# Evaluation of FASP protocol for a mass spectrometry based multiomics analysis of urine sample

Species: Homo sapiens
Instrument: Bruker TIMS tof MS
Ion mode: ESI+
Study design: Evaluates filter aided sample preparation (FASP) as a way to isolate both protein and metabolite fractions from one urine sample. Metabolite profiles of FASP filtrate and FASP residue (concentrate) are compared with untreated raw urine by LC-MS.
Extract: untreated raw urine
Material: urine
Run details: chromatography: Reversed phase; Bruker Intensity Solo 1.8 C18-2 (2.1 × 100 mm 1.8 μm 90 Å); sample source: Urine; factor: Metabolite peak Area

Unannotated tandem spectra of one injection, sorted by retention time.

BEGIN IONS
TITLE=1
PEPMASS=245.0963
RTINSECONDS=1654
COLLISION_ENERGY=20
45.9034 14
53.0424 94
57.0690 100
89.0019 14
164.1162 14
198.1432 14
198.2140 14
220.8475 14
245.0973 58
END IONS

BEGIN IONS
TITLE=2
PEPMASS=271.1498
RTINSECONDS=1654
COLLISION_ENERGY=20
80.9812 11
105.9662 46
168.9230 38
183.8274 11
254.2463 100
262.2379 11
END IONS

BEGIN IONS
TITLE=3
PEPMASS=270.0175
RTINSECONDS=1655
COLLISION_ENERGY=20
42.2193 18
53.3405 18
57.0699 78
68.5163 18
78.7912 18
85.4324 18
106.7764 18
148.6831 18
159.8058 18
179.9173 100
END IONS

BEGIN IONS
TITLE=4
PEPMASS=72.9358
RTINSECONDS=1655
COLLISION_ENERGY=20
45.4572 100
48.9532 100
52.9738 100
60.9499 100
64.0913 100
65.4676 100
END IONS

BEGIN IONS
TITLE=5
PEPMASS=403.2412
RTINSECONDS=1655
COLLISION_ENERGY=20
138.0668 18
206.0842 18
239.0724 18
244.1545 100
287.8461 18
288.8731 82
397.7994 31
403.2419 53
END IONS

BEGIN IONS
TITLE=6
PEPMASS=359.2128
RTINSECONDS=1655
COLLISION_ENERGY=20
43.0535 96
44.0115 100
54.9038 17
66.0465 72
94.1239 17
189.8970 59
201.2037 17
204.9508 17
230.8477 17
285.2679 17
299.0018 67
301.1561 17
304.2739 57
325.7899 17
341.3209 37
359.2107 70
END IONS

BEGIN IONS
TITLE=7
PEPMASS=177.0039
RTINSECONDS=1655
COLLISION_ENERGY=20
58.0642 100
64.9371 20
68.5970 20
68.7637 20
68.9593 20
78.8247 20
95.5611 20
96.5084 20
97.6979 20
157.2805 20
161.6289 20
END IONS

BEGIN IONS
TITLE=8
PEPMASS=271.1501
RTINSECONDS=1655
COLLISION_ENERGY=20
42.3726 19
55.9335 74
56.2276 19
76.9052 19
111.2132 19
120.9510 83
123.3277 19
129.9027 19
130.3438 19
133.7464 19
134.9231 100
142.7750 19
151.7111 19
159.2281 19
161.3932 19
206.1518 19
212.3036 19
233.0259 19
END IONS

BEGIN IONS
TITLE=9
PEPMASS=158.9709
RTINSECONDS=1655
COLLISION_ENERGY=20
43.1021 10
43.6507 10
54.4969 10
55.9329 72
56.9411 100
127.0665 10
END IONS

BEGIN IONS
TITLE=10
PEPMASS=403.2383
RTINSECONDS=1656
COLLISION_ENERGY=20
66.9305 35
96.9041 35
107.0462 35
121.8486 35
153.9221 35
188.9082 35
208.7597 35
278.2215 35
307.9149 100
309.0074 65
320.1689 35
END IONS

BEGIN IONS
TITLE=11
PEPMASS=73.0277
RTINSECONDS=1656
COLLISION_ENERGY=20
46.5638 21
55.9335 100
65.0372 21
68.2096 21
END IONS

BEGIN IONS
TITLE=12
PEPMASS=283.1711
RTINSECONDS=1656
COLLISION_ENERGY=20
40.7655 4
41.0468 31
45.0332 100
48.0077 4
49.7615 4
51.6167 4
55.0543 19
57.7129 4
71.0835 20
73.1158 4
73.9758 4
81.0692 23
90.0846 4
121.4048 4
150.9820 12
167.1625 4
186.9776 4
205.0704 12
206.7299 4
229.1886 4
233.6622 4
262.3804 4
272.3982 4
273.5148 4
END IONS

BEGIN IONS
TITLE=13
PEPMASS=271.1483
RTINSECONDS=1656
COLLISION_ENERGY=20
45.0332 36
100.0739 31
102.8663 10
106.9224 64
125.9351 10
140.0316 57
160.9061 30
168.9428 22
174.9864 45
175.8021 10
178.9187 46
212.9955 100
225.9735 10
248.8071 39
252.1778 44
254.2444 33
END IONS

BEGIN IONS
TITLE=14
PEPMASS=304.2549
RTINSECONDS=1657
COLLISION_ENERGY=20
134.8939 36
227.9029 100
232.7381 36
272.0870 36
END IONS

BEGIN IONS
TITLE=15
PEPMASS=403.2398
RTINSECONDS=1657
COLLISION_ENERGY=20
182.8739 18
219.8489 53
361.8544 100
367.1898 71
381.2267 18
381.9451 18
403.2356 49
END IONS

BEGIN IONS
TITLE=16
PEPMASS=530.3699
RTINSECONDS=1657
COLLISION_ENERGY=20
43.0528 100
45.9055 14
57.0770 14
121.0634 59
146.1564 14
159.0814 14
160.9902 33
315.8582 14
316.2382 14
317.2365 81
393.1502 14
398.9383 14
407.0153 14
424.7586 14
432.8031 36
463.1724 45
497.5802 14
507.0488 14
520.4147 14
END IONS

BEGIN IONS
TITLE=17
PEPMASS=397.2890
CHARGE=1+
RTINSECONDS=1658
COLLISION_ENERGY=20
45.0326 100
104.0477 6
128.8729 6
133.0839 36
135.9511 6
137.1486 6
148.0801 28
163.1086 26
164.1145 32
165.0877 24
173.9751 6
186.9045 6
271.1473 39
277.9096 6
283.1641 6
295.9559 21
308.9742 6
329.0434 6
362.8566 6
371.0155 6
END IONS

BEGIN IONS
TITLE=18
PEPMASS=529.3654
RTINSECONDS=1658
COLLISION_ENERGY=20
45.0323 100
63.9706 13
66.9050 23
66.9370 19
152.0541 64
185.2323 13
247.1987 42
266.2799 13
361.7736 13
403.3264 13
434.4534 13
469.1920 13
END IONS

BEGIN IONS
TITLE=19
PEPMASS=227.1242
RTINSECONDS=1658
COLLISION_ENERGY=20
64.0812 100
140.1560 100
169.0495 100
205.1421 100
END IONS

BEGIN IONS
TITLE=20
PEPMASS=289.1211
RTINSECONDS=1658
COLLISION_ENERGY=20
55.9335 66
59.0314 19
149.0556 70
173.0746 57
192.9693 81
198.9867 100
227.0593 19
263.2240 79
289.1235 26
END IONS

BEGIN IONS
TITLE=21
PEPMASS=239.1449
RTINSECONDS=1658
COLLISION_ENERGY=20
45.0327 100
83.7924 5
89.0598 11
136.9975 14
146.9702 10
175.9736 11
END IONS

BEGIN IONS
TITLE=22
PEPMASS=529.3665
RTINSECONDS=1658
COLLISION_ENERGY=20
113.9934 18
117.1105 18
135.8742 18
145.1890 18
177.1096 100
190.2239 18
252.2956 18
280.1044 18
291.2278 24
340.7378 18
363.9472 18
366.8555 18
392.1738 18
404.6596 18
521.7925 18
529.3630 57
END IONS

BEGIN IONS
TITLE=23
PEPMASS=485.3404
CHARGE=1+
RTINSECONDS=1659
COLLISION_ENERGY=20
127.8863 23
165.0897 62
189.8772 23
200.0594 23
209.1914 23
221.1344 100
306.1407 23
375.2419 67
479.3303 23
END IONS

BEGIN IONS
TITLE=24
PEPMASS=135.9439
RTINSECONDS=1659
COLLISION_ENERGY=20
47.6447 23
54.0500 23
63.0024 100
70.6110 23
71.6915 23
94.6935 23
98.7446 23
125.0354 23
125.0758 23
END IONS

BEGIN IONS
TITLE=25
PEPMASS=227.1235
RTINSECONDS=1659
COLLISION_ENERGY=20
43.0167 100
46.0673 100
77.8897 16
82.9663 16
93.9074 16
177.0652 16
END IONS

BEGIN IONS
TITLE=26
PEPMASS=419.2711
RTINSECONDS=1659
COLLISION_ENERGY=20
66.8894 8
83.0196 49
83.8850 8
146.8299 8
158.0048 8
159.0378 8
182.8569 8
184.0896 8
208.9075 62
209.9241 8
291.9753 8
292.0988 8
356.7746 8
359.2124 35
396.1054 8
419.2701 100
END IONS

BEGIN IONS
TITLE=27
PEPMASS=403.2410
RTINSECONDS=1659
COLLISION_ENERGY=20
130.9997 26
180.9466 23
205.1961 6
341.7133 6
372.9313 6
389.1543 6
403.2399 100
END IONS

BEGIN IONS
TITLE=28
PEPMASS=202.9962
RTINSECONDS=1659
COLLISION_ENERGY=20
51.9391 100
52.3511 24
67.9917 24
86.1384 24
128.3596 24
148.1125 24
177.3372 24
197.2769 24
END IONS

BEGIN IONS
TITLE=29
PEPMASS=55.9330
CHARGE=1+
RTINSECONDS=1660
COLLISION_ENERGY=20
43.5179 13
55.9342 100
END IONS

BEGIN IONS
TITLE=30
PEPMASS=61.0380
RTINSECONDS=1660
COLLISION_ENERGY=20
44.6428 100
56.0651 100
END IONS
